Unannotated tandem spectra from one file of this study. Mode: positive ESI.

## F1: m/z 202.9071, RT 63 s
over 40%: [100.024 179.981 197.992]
10 to 40%: [82.014 118.035 192.923 202.907]
up to 10%: [84.960 112.076 123.040 128.951 130.967 138.955 148.977 154.098 158.917 161.970 174.912 176.928 184.897]

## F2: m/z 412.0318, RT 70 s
over 40%: [86.097 87.100 412.032]
up to 10%: [383.148]

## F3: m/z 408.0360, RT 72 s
over 40%: [86.097 87.100 408.036]
up to 10%: [204.933 214.917 218.910 224.990 225.994 232.928 236.921 250.938 254.872 254.932 288.891 302.895 306.903 328.874 330.889 346.882 384.862 402.872]

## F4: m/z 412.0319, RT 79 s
over 40%: [86.097 87.100 412.032]
10 to 40%: [232.928]
up to 10%: [84.960 158.928 176.939 186.923 204.933 214.918 216.951 226.989 227.992 233.932 234.962 236.922 250.939 256.931 274.940 292.130 347.911 388.923]

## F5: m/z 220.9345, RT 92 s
over 40%: [90.977]
10 to 40%: [179.981 197.992]
up to 10%: [82.014 88.953 100.024 118.035 156.928 174.937 192.948 197.955 202.971 202.998 216.003]

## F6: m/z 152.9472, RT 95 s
over 40%: [102.022 130.017]
10 to 40%: [84.011 88.990 107.001 112.006]
up to 10%: [100.024 101.025 106.004 120.033 125.012 125.038 129.020 148.027]

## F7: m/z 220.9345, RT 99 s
over 40%: [90.977]
10 to 40%: [100.024 179.981 197.992]
up to 10%: [82.014 118.035 136.046 156.928 174.938 192.949 197.954 202.998 216.002]

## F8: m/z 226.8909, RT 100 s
over 40%: [90.977]
10 to 40%: [151.073 165.030 168.066 206.019 226.891]
up to 10%: [80.948 84.960 113.034 121.039 122.023 144.992 153.066 158.964 163.002 165.089 166.916 182.057 186.035 216.907 220.916 221.983]

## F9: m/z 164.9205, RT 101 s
over 40%: [94.029 122.024 141.971 164.921]
10 to 40%: [121.040 142.035]
up to 10%: [82.933 93.045 101.008 118.955 119.019 122.071 124.025 160.046]

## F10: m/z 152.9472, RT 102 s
over 40%: [102.022 130.017]
10 to 40%: [84.011 88.990 107.001 112.006]
up to 10%: [93.070 95.049 100.024 101.025 120.033 125.011 125.038 129.020 148.027]

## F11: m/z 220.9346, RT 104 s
over 40%: [90.977 179.981]
10 to 40%: [100.024 197.992]
up to 10%: [82.014 118.035 136.046 161.971 174.938 192.949 202.998 215.966 216.003]

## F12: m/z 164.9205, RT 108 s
over 40%: [94.029 122.024 141.971 164.921]
10 to 40%: [82.933 121.040 142.035]
up to 10%: [93.045 100.944 101.009 118.955 119.019 122.072 124.025 128.020 137.029 147.067 160.045]

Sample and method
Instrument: Q Exactive
Preparation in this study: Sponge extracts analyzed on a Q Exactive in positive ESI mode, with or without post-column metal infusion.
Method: positive mode, V/Ca/Mg infusion
Material: sponge extract
Title: 06102022 QE pos-mode
